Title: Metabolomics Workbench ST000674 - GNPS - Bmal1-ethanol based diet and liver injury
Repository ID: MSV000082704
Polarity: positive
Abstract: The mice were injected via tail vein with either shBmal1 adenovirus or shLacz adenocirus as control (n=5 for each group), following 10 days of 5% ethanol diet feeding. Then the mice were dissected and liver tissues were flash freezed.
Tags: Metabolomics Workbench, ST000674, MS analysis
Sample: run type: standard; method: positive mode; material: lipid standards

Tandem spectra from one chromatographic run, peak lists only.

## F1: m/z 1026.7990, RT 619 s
1026.7902 | 100.0; 1009.7217 | 6.8; 975.7993 | 1.8; 968.7840 | 2.2; 966.6204 | 5.8; 966.5297 | 2.7; 854.7398 | 3.4; 853.7119 | 3.4; 715.4195 | 4.2; 519.1292 | 2.0; 445.1189 | 12.4; 430.1009 | 2.7; 429.0916 | 10.7; 415.0304 | 2.6; 372.1029 | 4.7; 371.1004 | 22.0; 356.0781 | 4.6; 355.0709 | 21.4; 341.0206 | 7.2; 297.0868 | 3.2; 281.0500 | 8.4; 266.9969 | 3.3

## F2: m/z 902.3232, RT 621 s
902.3233 | 100.0; 614.8962 | 5.6; 613.8929 | 24.3; 612.8900 | 2.3; 598.8669 | 2.8; 597.8658 | 47.8; 596.8574 | 2.9

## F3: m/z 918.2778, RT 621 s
614.9002 | 22.2; 613.8917 | 100.0; 612.8873 | 22.6

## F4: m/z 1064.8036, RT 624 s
1064.8015 | 100.0; 1005.2611 | 10.6; 923.3088 | 15.7; 922.2999 | 30.9; 921.2880 | 5.5; 919.3133 | 5.5; 919.2841 | 14.7; 447.1249 | 5.1; 446.1209 | 12.2; 445.1198 | 13.8; 430.0845 | 8.2; 429.0923 | 18.5; 372.1058 | 11.1; 371.0996 | 36.2; 357.0728 | 7.5; 356.0688 | 14.6; 355.0686 | 44.0; 341.0175 | 14.6; 297.0841 | 5.2; 283.0408 | 5.1; 281.0563 | 20.8; 267.0016 | 6.9

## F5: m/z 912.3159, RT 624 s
912.3152 | 100.0; 613.8926 | 3.7; 612.8874 | 9.0; 611.8801 | 15.2; 610.8742 | 22.0; 609.8688 | 29.5; 608.8619 | 31.5; 607.8560 | 28.2; 606.8492 | 2.3

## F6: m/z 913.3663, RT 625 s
613.8932 | 10.4; 612.8846 | 25.5; 611.8803 | 40.2; 610.8729 | 57.5; 609.8673 | 100.0; 608.8607 | 61.2; 607.8528 | 6.1

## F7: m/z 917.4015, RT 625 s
914.4131 | 2.1; 614.8968 | 18.5; 613.8911 | 77.5; 612.8846 | 100.0; 611.8802 | 26.0; 610.8753 | 3.1

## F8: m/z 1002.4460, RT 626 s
1002.4459 | 100.0; 920.2892 | 14.3; 919.2681 | 0.7; 917.2753 | 2.2; 613.8862 | 0.8; 103.1324 | 0.7; 103.0886 | 0.6; 102.1289 | 17.7; 101.1108 | 0.8; 100.1131 | 0.8

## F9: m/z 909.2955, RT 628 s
909.2953 | 100.0; 613.8807 | 0.7; 612.9127 | 0.5; 612.8885 | 2.1; 611.8743 | 3.0; 610.8747 | 6.5; 609.8705 | 9.1; 608.8624 | 9.9; 607.8538 | 11.6; 606.8463 | 11.9; 605.8439 | 13.5; 604.8344 | 10.6; 603.8470 | 0.7; 579.5304 | 0.9

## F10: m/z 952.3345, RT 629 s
952.3331 | 100.0; 935.6893 | 1.3; 935.6652 | 2.1; 934.4938 | 1.3; 905.6519 | 4.2; 905.6083 | 0.8; 875.6263 | 1.6; 875.5955 | 1.6; 863.5502 | 8.0; 845.5461 | 25.8; 845.4987 | 3.2; 621.3091 | 4.2; 621.2877 | 5.5; 606.5586 | 3.4; 605.5447 | 0.7; 603.5277 | 1.4; 593.2596 | 2.0; 593.2425 | 0.7; 355.0736 | 0.5; 341.0055 | 1.0; 59.0646 | 5.0

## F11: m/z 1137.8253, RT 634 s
1137.8246 | 100.0; 1059.8232 | 2.6; 593.1700 | 1.5; 519.1448 | 2.1; 504.1178 | 2.8; 503.1070 | 4.7; 446.1208 | 4.2; 445.1217 | 15.9; 430.0867 | 2.5; 429.0887 | 15.7; 415.0377 | 1.8; 372.1041 | 5.0; 371.1026 | 23.7; 356.0716 | 4.7; 355.0698 | 24.7; 341.0193 | 7.0; 297.0837 | 1.8; 282.0502 | 1.5; 281.0498 | 7.0; 266.9985 | 3.1; 223.0642 | 1.8; 221.0850 | 2.1

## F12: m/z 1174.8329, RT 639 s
1174.8315 | 100.0; 1138.7576 | 1.3; 1121.8488 | 1.8; 1121.7609 | 1.6; 1120.7816 | 1.3; 1096.8259 | 1.7; 1061.7698 | 1.8; 519.1395 | 3.6; 503.1075 | 5.3; 446.1217 | 4.0; 445.1189 | 14.9; 430.0918 | 3.9; 429.0901 | 15.3; 372.1023 | 5.6; 371.1030 | 25.1; 356.0699 | 6.5; 355.0714 | 24.6; 342.0160 | 1.7; 341.0188 | 6.5; 281.0515 | 6.7; 266.9991 | 3.6; 221.0839 | 1.6
